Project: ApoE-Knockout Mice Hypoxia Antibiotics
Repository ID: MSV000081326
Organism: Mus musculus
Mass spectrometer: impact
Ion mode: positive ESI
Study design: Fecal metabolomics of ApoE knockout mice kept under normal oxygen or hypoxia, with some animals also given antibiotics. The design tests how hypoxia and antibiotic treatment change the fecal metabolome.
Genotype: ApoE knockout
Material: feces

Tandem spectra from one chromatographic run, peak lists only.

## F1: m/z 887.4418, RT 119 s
productMz = [169.1329, 175.1189, 183.1132, 197.1305, 200.1382, 201.1203, 215.1395, 228.1350, 280.1618, 298.1768, 339.1657, 356.1920, 468.2073, 485.2343, 614.3488, 669.3495, 885.4998, 887.4312]
int = [593, 516, 533, 504, 760, 593, 671, 748, 573, 650, 756, 561, 996, 638, 874, 504, 955, 1000]

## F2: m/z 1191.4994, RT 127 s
productMz = [337.2506, 462.2669, 463.2693, 464.2657, 478.2607, 480.2765, 481.2801, 482.2795, 498.2872, 499.2889, 500.2896, 516.2975, 1013.5792, 1014.5817, 1031.5875, 1032.5884, 1111.5385, 1112.5448]
int = [115, 1000, 266, 61, 46, 791, 248, 64, 655, 205, 71, 156, 146, 85, 139, 77, 95, 53]

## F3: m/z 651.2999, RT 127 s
productMz = [140.0740, 166.0851, 197.1253, 313.1140, 337.1183, 338.1240, 339.1335, 371.1502, 462.2617, 478.1958, 479.1969, 516.1848, 534.1945, 536.2344, 537.2366, 554.2422, 619.2731, 620.2776]
int = [169, 156, 165, 266, 619, 258, 390, 164, 191, 493, 403, 169, 162, 1000, 548, 164, 292, 190]

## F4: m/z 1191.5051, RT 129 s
productMz = [337.2508, 462.1746, 462.2661, 463.2678, 464.2690, 480.2776, 481.2778, 482.2766, 498.2869, 499.2883, 500.2879, 516.2980, 1013.5748, 1014.5759, 1031.5898, 1032.5909, 1111.5302, 1112.5541]
int = [185, 73, 1000, 291, 129, 866, 257, 107, 702, 192, 94, 228, 139, 100, 131, 99, 88, 92]

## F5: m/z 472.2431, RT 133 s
productMz = [110.0703, 124.0750, 130.0712, 147.1155, 156.0743, 161.1312, 168.0648, 169.0683, 180.1015, 181.1044, 187.1458, 197.1280, 199.1764, 223.1468, 303.1693, 347.1578, 348.1586, 423.3047]
int = [29, 63, 17, 27, 28, 28, 92, 25, 1000, 112, 23, 19, 20, 22, 83, 221, 20, 18]

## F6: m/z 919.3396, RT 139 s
productMz = [110.0698, 159.0882, 167.0894, 193.1215, 195.0870, 230.1111, 231.1126, 231.1485, 282.1147, 429.1138, 447.1276, 498.1444, 516.1475, 663.2132, 893.3597, 901.3266, 902.3215, 919.3346]
int = [274, 218, 323, 218, 346, 232, 179, 557, 223, 214, 232, 246, 234, 190, 225, 404, 183, 1000]

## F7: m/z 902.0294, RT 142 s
productMz = [147.1122, 172.1151, 183.1487, 184.1484, 187.1450, 211.1444, 215.1388, 217.1369, 245.1303, 294.1816, 312.1924, 359.2653, 407.2612, 425.2780, 496.3105, 779.4642, 779.9633, 780.4668]
int = [163, 197, 1000, 160, 135, 433, 204, 707, 211, 241, 621, 157, 210, 181, 182, 513, 442, 349]

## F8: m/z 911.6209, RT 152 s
productMz = [159.1167, 173.1300, 221.1532, 229.1580, 355.2624, 373.2710, 391.2836, 421.3086, 439.3203, 449.2994, 451.3169, 457.3329, 467.3133, 469.3302, 485.3252, 487.3308, 489.3191, 503.3036]
int = [361, 286, 342, 250, 1000, 661, 283, 269, 313, 298, 458, 325, 731, 617, 615, 539, 535, 425]

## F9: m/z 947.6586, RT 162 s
productMz = [149.0953, 175.1469, 187.1477, 191.1428, 193.1578, 247.1679, 409.3085, 411.3248, 421.3111, 427.3194, 428.3228, 437.3046, 439.3180, 455.3142, 457.3300, 458.3310, 473.3249, 474.3286]
int = [356, 326, 311, 285, 290, 297, 618, 323, 489, 905, 358, 468, 958, 581, 682, 303, 1000, 425]

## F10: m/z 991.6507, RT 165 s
productMz = [189.1631, 219.1404, 221.1506, 233.1522, 407.2925, 421.3083, 425.3057, 435.2897, 439.3194, 453.2993, 454.3026, 467.3164, 471.3091, 472.3130, 473.3268, 485.3269, 489.3200, 517.3132]
int = [365, 354, 352, 344, 652, 306, 767, 421, 448, 917, 294, 438, 1000, 358, 290, 364, 748, 702]

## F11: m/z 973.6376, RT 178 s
productMz = [163.1459, 189.1637, 192.0648, 193.1602, 203.1795, 419.2939, 427.3216, 437.3038, 438.3039, 439.3193, 455.3143, 456.3191, 457.3260, 465.3010, 483.3081, 484.3106, 501.3193, 502.3236]
int = [180, 249, 330, 215, 267, 271, 208, 786, 323, 197, 1000, 282, 228, 344, 929, 273, 973, 213]

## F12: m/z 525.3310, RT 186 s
productMz = [147.1169, 151.0754, 166.0859, 168.1021, 217.1152, 217.1574, 218.1592, 235.1668, 236.1744, 291.1712, 326.1796, 328.1898, 344.1843, 345.1857, 383.2404, 400.2471, 401.2512, 402.2516]
int = [38, 32, 166, 37, 32, 203, 55, 179, 42, 76, 41, 84, 58, 39, 41, 1000, 297, 37]
